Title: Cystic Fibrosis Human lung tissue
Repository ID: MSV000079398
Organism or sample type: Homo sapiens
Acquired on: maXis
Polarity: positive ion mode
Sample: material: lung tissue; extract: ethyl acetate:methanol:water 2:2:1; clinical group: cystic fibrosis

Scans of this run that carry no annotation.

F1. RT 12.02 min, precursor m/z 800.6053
           Ion m/z  RelativeIntensity
-------------------------------------
          124.9985                 53
          184.0730               1000
          185.0744                 88
          796.6135                244
          797.6147                144
          798.6052                127
          800.6080                103

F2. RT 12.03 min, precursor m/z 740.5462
           Ion m/z  RelativeIntensity
-------------------------------------
          124.9996                 46
          149.1327                 48
          184.0727               1000
          603.5242                108
          740.5555                 91

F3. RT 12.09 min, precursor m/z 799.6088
           Ion m/z  RelativeIntensity
-------------------------------------
          125.0001                 62
          146.9827                 47
          184.0742               1000
          185.0776                167
          186.0784                 46
          744.5804                 40
          795.6072                188
          796.5261                 46
          796.6219                314
          797.6272                214
          799.6025                103

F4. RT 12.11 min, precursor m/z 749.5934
           Ion m/z  RelativeIntensity
-------------------------------------
          124.9988                 44
          135.1167                 62
          175.1424                 35
          184.0745               1000
          185.0760                175
          187.1513                 48
          203.1788                 41
          294.3174                 44
          307.3078                 31
          308.3022                 40
          361.2764                277
          362.2799                 54
          389.3005                 40
          392.2925                 86
          393.2985                 33
          484.2828                 47
          605.5391                 34
          611.5393                159
          745.5941                247
          746.5828                193
          747.5737                143
          749.6000                 81

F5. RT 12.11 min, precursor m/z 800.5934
           Ion m/z  RelativeIntensity
-------------------------------------
          109.1027                 56
          125.0005                 70
          184.0740               1000
          185.0776                209
          186.0806                 45
          195.0081                 95
          796.6188                156
          797.6225                155
          798.6030                184

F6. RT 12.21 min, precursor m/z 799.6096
           Ion m/z  RelativeIntensity
-------------------------------------
          125.0007                 64
          184.0727               1000
          185.0768                146
          186.0736                 30
          795.6029                 44
          796.6202                264
          797.6158                147
          799.6073                 53

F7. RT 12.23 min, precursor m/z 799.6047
           Ion m/z  RelativeIntensity
-------------------------------------
          124.9962                 45
          184.0738               1000
          185.0750                118
          186.0763                 33
          795.6032                 95
          796.5353                 30
          796.6196                283
          797.6203                107

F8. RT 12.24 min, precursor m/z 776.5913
           Ion m/z  RelativeIntensity
-------------------------------------
          146.9806                 51
          184.0737               1000
          185.0747                135
          361.2698                 85
          387.2935                 87
          388.2886                 71
          392.2920                 66
          637.5497                 48
          732.5131                 45
          772.6063                110
          773.5742                139
          774.5886                312
          776.5974                 82

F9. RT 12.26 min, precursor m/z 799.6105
           Ion m/z  RelativeIntensity
-------------------------------------
          146.9832                 49
          184.0747               1000
          185.0783                 82
          186.0834                 54
          795.6096                100
          796.6192                306
          797.5164                 62
          797.6238                184

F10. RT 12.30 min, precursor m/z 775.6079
           Ion m/z  RelativeIntensity
-------------------------------------
          124.9995                 42
          184.0747               1000
          185.0785                 64
          337.2817                 88
          339.2957                 64
          771.6027                176
          772.5953                183
          773.6022                147

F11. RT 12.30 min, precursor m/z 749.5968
           Ion m/z  RelativeIntensity
-------------------------------------
          125.0011                 35
          184.0749               1000
          185.0754                141
          186.0754                 49
          294.3086                 65
          307.3029                 47
          337.2747                 82
          339.2892                 47
          361.2739                119
          392.2928                116
          393.3055                 49
          745.5905                 86
          746.5919                189
          747.5927                126

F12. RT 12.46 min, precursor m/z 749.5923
           Ion m/z  RelativeIntensity
-------------------------------------
          125.0013                126
          133.1023                 42
          184.0748               1000
          185.0748                163
          186.0788                 42
          361.2742                 66
          392.2986                 71
          745.5958                 71
          746.5848                168
          746.6145                142
          747.6117                113
          749.5857                 78
